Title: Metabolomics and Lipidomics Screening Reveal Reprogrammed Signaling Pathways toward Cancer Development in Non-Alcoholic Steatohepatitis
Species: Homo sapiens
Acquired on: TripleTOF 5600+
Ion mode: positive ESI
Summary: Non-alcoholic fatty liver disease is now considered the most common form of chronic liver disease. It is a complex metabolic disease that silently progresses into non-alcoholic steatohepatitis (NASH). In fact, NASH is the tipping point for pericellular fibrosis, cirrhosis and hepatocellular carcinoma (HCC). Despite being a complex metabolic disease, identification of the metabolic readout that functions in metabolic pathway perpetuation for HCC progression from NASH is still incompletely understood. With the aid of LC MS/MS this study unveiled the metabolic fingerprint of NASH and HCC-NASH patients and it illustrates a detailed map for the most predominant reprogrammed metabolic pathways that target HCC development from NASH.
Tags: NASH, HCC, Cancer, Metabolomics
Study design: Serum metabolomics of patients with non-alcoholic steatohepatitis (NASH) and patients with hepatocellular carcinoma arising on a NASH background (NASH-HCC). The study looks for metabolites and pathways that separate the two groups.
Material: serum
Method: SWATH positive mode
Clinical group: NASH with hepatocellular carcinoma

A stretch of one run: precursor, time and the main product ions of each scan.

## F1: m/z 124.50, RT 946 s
++++ (50-100%): 58.0656	118.0859
+++ (15-50%): 59.0498	59.0721	65.0385	73.0643
++ (4-15%): 56.0491	67.0533	69.0699	70.0644	72.0794	77.0374	79.0550	80.0493	81.0673	91.0559	108.0798	109.0095	114.0930	119.0870	121.0259	122.0984

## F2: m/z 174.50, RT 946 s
++++ (50-100%): 135.0423	149.0216	158.1516
+++ (15-50%): 73.0622	77.0372	89.0554	91.0532	93.0668	105.0686	107.0459	117.0525	133.0633	134.0679	135.1060	136.0857	142.0677	149.1147	151.1089	152.1426	156.0784	162.1122	163.1202

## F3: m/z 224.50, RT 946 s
++++ (50-100%): 149.0228	205.1564
+++ (15-50%): 77.0374	91.0524	93.0699	95.0864	121.0655	133.1002	145.0966	155.0702	158.0266	159.0636	165.0563	177.1275	206.1596	207.1715	214.2519	217.1081	219.1741	220.1794	221.1940	222.1128

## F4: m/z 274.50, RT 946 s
++++ (50-100%): 149.0213
+++ (15-50%): 150.0246	256.2981
++ (4-15%): 106.0841	205.0845	227.2003	256.2239	257.3018	268.2635

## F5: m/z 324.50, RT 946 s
++++ (50-100%): 279.2298
+++ (15-50%): 280.2354	295.2289	297.2417	307.2463	310.2378	312.3250
++ (4-15%): 59.0485	112.8934	173.1525	249.1925	261.2201	277.2233	281.2355	296.2400	308.2564	311.2264	313.2227	314.2263	314.3409	315.1664	317.1189

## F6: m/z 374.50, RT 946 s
++++ (50-100%): 370.2959
+++ (15-50%): 85.0281	353.2097	371.3007
++ (4-15%): 105.0695	149.0235	311.2247	351.1942	354.2184	355.0722	355.2188	358.2949	372.3035

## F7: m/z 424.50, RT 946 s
++++ (50-100%): 119.0853	415.2125
+++ (15-50%): 135.0807	157.1232	407.3033	409.1591	416.2165
++ (4-15%): 57.0323	99.0801	107.0835	120.0880	147.0650	215.1664	257.0699	281.1392	295.1111	387.1809	408.3070	413.2790	414.2168	417.2140	419.2232

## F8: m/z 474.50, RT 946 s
++++ (50-100%): 453.1662	468.3066
+++ (15-50%): 184.0715	454.1676	455.1691	469.3090
++ (4-15%): 104.1040	119.0822	341.0164	415.2135	429.0864	430.0877	440.3286	445.1193	450.2991	451.1868	460.2593	464.2845	467.1356	470.3116

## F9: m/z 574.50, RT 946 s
++++ (50-100%): 483.1165	542.1949
+++ (15-50%): 464.2823	482.3045	484.1215	543.1964	560.2045	563.3386	566.3903
++ (4-15%): 427.1511	465.2863	467.1505	485.1420	544.2043	553.1818	553.3077	554.3081	556.2812	559.2899	561.2050	567.3768	569.2824

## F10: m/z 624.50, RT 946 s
++++ (50-100%): 355.0723	610.1901	611.1863	616.1696
+++ (15-50%): 337.2337	356.0698	601.3182	604.3496	605.3403	606.3422	612.1865	613.1918	614.3354	615.4454	616.4670	617.1880	617.4614	618.2054	619.4948
++ (4-15%): 267.0000	353.2094	608.3862

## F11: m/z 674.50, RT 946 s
++++ (50-100%): 355.0708	409.1642	429.0887	656.3090	665.3638
+++ (15-50%): 341.0182	353.2090	369.1566	431.0858	453.1626	463.3167	542.1998	654.3312	655.3041	657.3371	657.4290	659.3334	660.1827	661.2212	663.3071	670.4863	671.2683

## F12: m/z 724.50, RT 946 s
++++ (50-100%): 409.1609	437.1937
+++ (15-50%): 184.0735	337.2315	425.1362	453.1662	701.3633	701.5177	703.3976	704.4130	705.4339	706.3785	707.3982	708.4376	709.3939	711.4631	712.0927	712.3378	712.4791	713.3300	715.3110	717.3845

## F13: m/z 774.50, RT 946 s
++++ (50-100%): 437.1915	453.1649	758.2128	760.2228
+++ (15-50%): 405.1013	729.3013	739.3821	751.4331	752.4554	756.5380	758.5995	759.2462	761.5776	762.2929	763.1696	763.4317	764.3361	764.3969	767.4396	768.5256	769.3365	772.5310

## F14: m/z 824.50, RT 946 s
++++ (50-100%): 425.1376	453.1711
+++ (15-50%): 437.2001	454.1721	506.2696	801.3315	804.4688	806.5795	807.3488	808.4172	810.4019	811.4931	812.5176	813.4724	815.5424	816.4906	816.5727	817.4253	818.3891	821.3313	821.4375	822.2976

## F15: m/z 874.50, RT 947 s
++++ (50-100%): 453.1612	851.0514	852.4749	856.5394	857.2999
+++ (15-50%): 437.1909	643.5130	720.3840	815.4454	839.3094	851.4428	858.4408	858.5577	859.4569	860.3042	860.6095	861.6207	863.4558	865.3076	865.5267	866.7372	868.5265

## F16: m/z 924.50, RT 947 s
++++ (50-100%): 416.2057	506.2616	694.3584	901.5549	904.6127	904.7722	906.2557	909.5750	912.9379	915.1002	917.4231	918.3223	920.8248	921.0905	921.5142	921.9892	922.1654	922.4989
+++ (15-50%): 824.2849	830.2548	907.3430	912.4560

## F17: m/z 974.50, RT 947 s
++++ (50-100%): 416.2135	598.1589	955.6331	955.9216	956.1567	956.4684	958.6302	962.1390	963.3698	963.4850	966.5452	968.5255	968.6697	969.4665	969.5865	970.5731	971.3621	971.9279	972.1644
+++ (15-50%): 582.1947	646.3893	962.2667

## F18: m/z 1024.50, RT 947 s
++++ (50-100%): 416.2137	598.1584	702.3445	1007.5291	1012.0850	1015.1874	1015.4009	1017.5603	1017.8270	1021.6456
+++ (15-50%): 120.0827	454.1681	871.4599	994.1137	1004.2595	1007.2734	1007.9135	1009.1661	1009.5731	1010.4211	1013.5367	1016.0785

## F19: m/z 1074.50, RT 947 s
++++ (50-100%): 416.2105	506.2662	1054.6189	1055.0565	1058.1904	1060.1040	1064.5637	1066.5544	1069.5568	1071.2732
+++ (15-50%): 702.3525	1049.3202	1050.9998	1051.3438	1051.4897	1053.7821	1057.4119	1059.5359	1060.6239	1065.8431	1066.3330	1069.3419

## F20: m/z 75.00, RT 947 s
++++ (50-100%): 59.0496
+++ (15-50%): 69.0449
++ (4-15%): 51.0206	53.0034	53.0374	58.0648	58.8754	60.0494	61.0341	70.0670	72.0459	72.0807	73.0660

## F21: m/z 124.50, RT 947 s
++++ (50-100%): 58.0653	118.0866
+++ (15-50%): 59.0500	59.0718	65.0384	73.0654	121.0289
++ (4-15%): 57.0603	69.0697	72.0803	77.0400	79.0498	80.0504	91.0543	93.0591	106.0660	108.0780	109.0101	109.0831	114.0941	120.0821	122.0920

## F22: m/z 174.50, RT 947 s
++++ (50-100%): 149.0222	158.1533
+++ (15-50%): 73.0626	91.0523	102.0886	105.0683	107.0450	107.0816	128.0621	130.0624	133.0598	135.0408	135.1048	156.0769	157.0891	163.0367	165.0804	168.0813	168.1359	171.1516
++ (4-15%): 115.0507	118.0858

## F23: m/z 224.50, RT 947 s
++++ (50-100%): 149.0210	205.1576	214.2498
+++ (15-50%): 73.0636	91.0537	112.8943	129.0665	135.1137	145.1018	155.0952	159.0634	160.0840	165.0520	166.0639	175.1457	206.1657	211.1698	214.0897	217.1037	219.1730	220.1808	222.1115

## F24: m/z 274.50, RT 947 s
++++ (50-100%): 149.0238
+++ (15-50%): 106.0859	227.2021	256.3015
++ (4-15%): 57.0696	81.0706	88.0758	150.0257	205.0862	243.2139	256.2263	257.3036	266.1520	268.2667	270.2737

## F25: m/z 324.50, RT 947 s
++++ (50-100%): 279.2333
+++ (15-50%): 280.2392	295.2278	307.2508	310.2359	312.3291	314.3391
++ (4-15%): 59.0499	95.0851	112.8966	121.1018	135.1168	147.1153	171.1089	173.1530	249.1865	261.2232	267.1957	273.1890	296.2389	297.2481	311.2372

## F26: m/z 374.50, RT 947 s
++++ (50-100%): 370.2955
+++ (15-50%): 85.0280	353.2090	371.2996
++ (4-15%): 105.0699	149.0223	311.2209	351.1893	354.2119	355.0743	355.2083	358.2956	372.3038

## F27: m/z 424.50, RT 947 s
++++ (50-100%): 119.0836	415.2104
+++ (15-50%): 135.0785	157.1204	407.2972	409.1606	416.2123
++ (4-15%): 57.0317	99.0787	120.0871	129.0533	147.0650	215.1644	257.0684	281.1387	371.2610	387.1768	408.3018	410.1666	413.2667	414.2170	417.2155

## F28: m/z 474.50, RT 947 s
++++ (50-100%): 453.1677	468.3095
+++ (15-50%): 184.0725	454.1720	455.1703	469.3116
++ (4-15%): 104.1045	119.0846	341.0208	415.2117	429.0905	440.3318	445.1212	446.1215	450.2936	460.2668	464.2888	470.3217

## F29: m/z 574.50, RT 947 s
++++ (50-100%): 483.1195	542.1940
+++ (15-50%): 464.2817	484.1231	543.1962	560.2117	566.3832
++ (4-15%): 427.1512	428.1603	465.2805	467.1488	482.2946	485.1274	517.3272	544.2112	553.1946	555.2886	557.3000	561.2148	561.3375	563.3376	569.2725

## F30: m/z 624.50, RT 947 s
++++ (50-100%): 355.0651	610.1825	611.1844	616.1751
+++ (15-50%): 221.0862	337.2360	356.0705	357.0653	484.1270	542.2038	601.1768	605.3303	607.3643	609.4183	612.1745	613.1884	613.3306	615.4478	616.4653	617.1685
++ (4-15%): 543.2044	618.1691

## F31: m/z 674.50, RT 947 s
++++ (50-100%): 409.1604	429.0893	558.2103	654.1258	657.3669	659.3550	661.3946
+++ (15-50%): 337.2390	430.0912	617.1888	651.3597	654.3947	655.3154	656.2591	657.2370	658.3217	659.2911	660.4259	661.2647	664.4360	667.1998	667.3188

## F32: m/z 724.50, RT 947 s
++++ (50-100%): 409.1588	437.1928	701.3616	707.4234	719.3777
+++ (15-50%): 184.0732	337.2352	371.2367	425.1383	427.1397	437.3393	453.1680	701.5522	702.1924	702.4272	703.3801	704.4100	705.4252	710.4448	714.2857	715.4799	717.4861

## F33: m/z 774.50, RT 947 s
++++ (50-100%): 437.1975	758.2232	759.2192	763.3947	767.5672	768.5301	769.3085
+++ (15-50%): 409.1676	493.4072	751.4460	757.4122	759.4034	760.4097	761.1874	761.3997	764.3641	765.3290	765.3829	766.6452	769.2693	769.4934	770.3302

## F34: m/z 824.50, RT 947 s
++++ (50-100%): 425.1424	453.1703
+++ (15-50%): 330.1913	416.2195	437.1994	454.1646	455.1739	506.2656	551.4885	806.5427	811.4993	812.5305	813.5231	814.5436	815.5195	816.5939	818.4055	818.6385	819.4146	819.5128	820.7491	821.6435

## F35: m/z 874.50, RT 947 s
++++ (50-100%): 453.1631	855.5321	858.5562	860.5955
+++ (15-50%): 454.1662	468.3079	506.2679	543.3083	598.1848	616.4371	779.4606	850.8008	852.8116	856.4728	857.2269	857.4095	858.3004	859.5312	861.2938	863.3425	870.9798	871.4684

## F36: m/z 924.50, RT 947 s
++++ (50-100%): 416.2170	506.2652	678.4054	763.4099	904.6227	904.7916	905.4882	907.2211	910.2560	914.7357	918.2372	918.3902	921.5186
+++ (15-50%): 120.0799	417.2253	694.3802	901.9569	903.3701	909.4991	910.5795	920.4771	922.9969

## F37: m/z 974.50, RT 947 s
++++ (50-100%): 416.2142	582.1854	702.3343	839.4327	869.5134	902.1779	958.2823	958.5158	960.1867	961.6765	963.9849	964.6579	965.5207	966.3946	967.3932	967.8181	968.5556	969.0651	969.5536	970.6012	971.8787	972.1431

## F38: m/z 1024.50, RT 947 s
++++ (50-100%): 248.1264	416.2157	598.1672	702.3577	1003.7256	1004.5717	1004.7473	1005.6039	1006.6355	1007.5466	1008.6012	1009.6191	1009.8107	1011.6315	1011.9991	1012.5380	1013.5162	1017.2589	1017.7805	1018.7657
+++ (15-50%): 1021.5378	1021.6199

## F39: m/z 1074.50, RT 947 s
++++ (50-100%): 416.2189	1056.2456	1060.2941	1063.5356
+++ (15-50%): 248.1246	574.2918	684.3453	702.3288	1043.1632	1050.4496	1053.6162	1055.5681	1057.6136	1058.8964	1059.3474	1061.9183	1062.6515	1065.5582	1066.3142	1066.8398	1069.3346	1072.1787

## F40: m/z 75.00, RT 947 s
++++ (50-100%): 59.0486
+++ (15-50%): 69.0427
++ (4-15%): 53.0010	53.0401	55.0532	58.9923	60.0450	60.0776	70.0626

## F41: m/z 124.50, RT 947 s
++++ (50-100%): 58.0641	118.0845
+++ (15-50%): 59.0484	59.0720	65.0379	93.0497
++ (4-15%): 60.0453	66.0351	67.0555	70.0643	72.0790	73.0632	77.0371	79.0530	91.0519	100.0724	108.0438	109.0122	114.0902	115.0898	119.0886	122.0946

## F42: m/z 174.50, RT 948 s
++++ (50-100%): 149.0225	158.1531
+++ (15-50%): 73.0647	91.0518	93.0639	105.0677	107.0478	133.0654	135.0432	135.1088	150.0280	152.0570	158.0966	162.1183	163.0390
++ (4-15%): 84.9573	98.9860	107.0855	115.0540	132.0884	159.0804	170.0933

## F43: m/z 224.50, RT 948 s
++++ (50-100%): 149.0253	205.1576
+++ (15-50%): 73.0656	77.0371	91.0543	93.0675	121.0649	133.1000	143.0870	147.1164	159.0660	165.0542	175.1485	177.0549	199.1110	204.1448	208.1670	214.0898	214.2532	220.1827	221.1801	222.1188

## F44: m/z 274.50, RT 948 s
++++ (50-100%): 149.0238
++ (4-15%): 88.0760	106.0865	150.0271	205.0873	227.2021	256.2303	256.3026

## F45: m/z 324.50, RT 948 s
++++ (50-100%): 279.2310
+++ (15-50%): 59.0487	280.2350	295.2298	297.2385	307.2456	310.2333	312.3240
++ (4-15%): 95.0863	112.8952	135.1156	147.1170	151.1035	173.1480	243.2086	249.1835	277.2129	288.2520	311.1595	313.2222	313.3269	314.3387

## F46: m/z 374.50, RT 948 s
++++ (50-100%): 370.2943
+++ (15-50%): 85.0269	353.2062	371.2974
++ (4-15%): 149.0225	311.2225	351.1917	354.2113	355.2076	358.2929	372.3024

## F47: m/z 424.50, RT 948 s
++++ (50-100%): 119.0847	415.2126
+++ (15-50%): 135.0794	157.1215	407.2995	408.3067	409.1646	416.2169
++ (4-15%): 57.0323	120.0875	121.0654	147.0658	149.0222	215.1659	257.0735	281.1381	387.1786	409.2790	410.1697	413.3206	417.2175	417.2634

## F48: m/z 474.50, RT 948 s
++++ (50-100%): 453.1689	468.3114
+++ (15-50%): 184.0740	454.1752	455.1703	469.3168
++ (4-15%): 104.1077	119.0861	341.0206	415.2113	429.0929	440.3372	445.1215	447.1226	450.2953	457.2485	460.2731	461.2404	464.2906	467.1423	470.3198	472.3656

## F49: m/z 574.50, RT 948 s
++++ (50-100%): 483.1170	542.1902
+++ (15-50%): 427.1518	464.2818	467.1426	484.1212	543.1891	560.2020	566.3742
++ (4-15%): 428.1634	465.2794	468.1525	485.1256	528.1738	553.1832	555.2906	556.2839	557.2815	559.3467	561.2068	563.3161	569.2896

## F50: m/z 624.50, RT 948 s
++++ (50-100%): 355.0692	610.1912	611.1858	616.1708
+++ (15-50%): 337.2361	484.1347	542.1923	612.1904	613.1874	616.4432	617.1748
++ (4-15%): 221.0856	281.0529	353.2168	356.0721	357.0710	543.2004	601.1670	611.4161	615.3248	617.4549	619.4797

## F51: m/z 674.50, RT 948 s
++++ (50-100%): 409.1632	653.3777	657.3759	659.3307	667.3165
+++ (15-50%): 337.2379	341.0197	355.0820	429.0837	465.3021	655.2676	659.2589	660.3652	661.3047	661.3839	662.2862	663.4069	667.1815	668.3804	670.3270	671.3163	672.4052

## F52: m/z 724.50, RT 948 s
++++ (50-100%): 409.1645	425.1367	437.1919
+++ (15-50%): 184.0739	330.2493	337.2395	426.1295	453.1741	701.3794	701.5566	702.4146	702.4932	703.4141	703.5714	704.3348	704.5704	705.4046	708.4121	709.3188	713.3480	715.4024	719.3712

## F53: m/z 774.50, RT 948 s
++++ (50-100%): 437.1905	453.1660	454.1727	759.2252
+++ (15-50%): 409.1583	425.1321	438.1939	523.4596	751.4147	751.5938	755.4180	758.2302	758.3717	760.2233	760.4279	764.3524	765.2828	765.3801	767.6536	768.4886	769.3378	770.5432

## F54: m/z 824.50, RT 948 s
++++ (50-100%): 425.1424	453.1662
+++ (15-50%): 426.1329	437.2020	438.2046	455.1675	490.2887	506.2547	806.6102	809.4435	810.4437	811.2585	812.5191	816.5651	817.4222	817.5212	817.6126	818.3704	819.4146	820.4692	821.3035	824.4955

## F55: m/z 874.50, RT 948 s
++++ (50-100%): 453.1701	859.3433	860.5887
+++ (15-50%): 437.1908	662.4019	678.4015	762.4976	780.3633	821.4417	826.4077	851.5981	852.5166	853.4308	856.9597	857.2968	857.3939	858.5804	861.4335	864.3446	864.4747	866.5839	869.4114

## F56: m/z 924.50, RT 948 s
++++ (50-100%): 416.2199	636.3848	692.3851	702.3403	902.4649	906.8694	907.4594	911.4339	914.1678	914.9493	915.5011	916.9691	918.4093	921.5106	922.0116
+++ (15-50%): 634.4124	690.3724	912.0469	913.6854	915.4023	919.8383	922.5341

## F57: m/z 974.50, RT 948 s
++++ (50-100%): 288.1568	598.1682	844.2481	920.1928	954.0908	957.5146	958.1147	960.5063	965.4995	965.5671	966.2861	966.4930	967.1868	967.5075	967.5611	969.5724	970.3164	971.8039
+++ (15-50%): 700.4114	960.5916	962.2051	963.4704

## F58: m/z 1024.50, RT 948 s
++++ (50-100%): 416.2126	598.1628	702.3435	1007.5421	1013.5814
+++ (15-50%): 574.2916	599.1699	997.5948	1006.5194	1008.1599	1008.4797	1010.5823	1011.5473	1011.8851	1014.4501	1014.5598	1015.3578	1015.7311	1018.0787	1018.5419	1019.9113	1022.4588

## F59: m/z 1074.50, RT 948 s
++++ (50-100%): 416.2095	702.3286	1050.9552	1051.4597	1055.5654	1064.5114	1065.4464	1065.6316	1068.3914	1069.9891	1072.4285	1072.5815
+++ (15-50%): 994.1324	1054.2948	1057.4652	1059.9132	1060.1049	1063.5085	1064.1180	1067.5898	1069.7489	1071.4679

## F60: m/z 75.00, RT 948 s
++++ (50-100%): 59.0485
+++ (15-50%): 61.0349	69.0442
++ (4-15%): 53.0021	56.0501	60.0471	60.0813	67.0519	70.0648
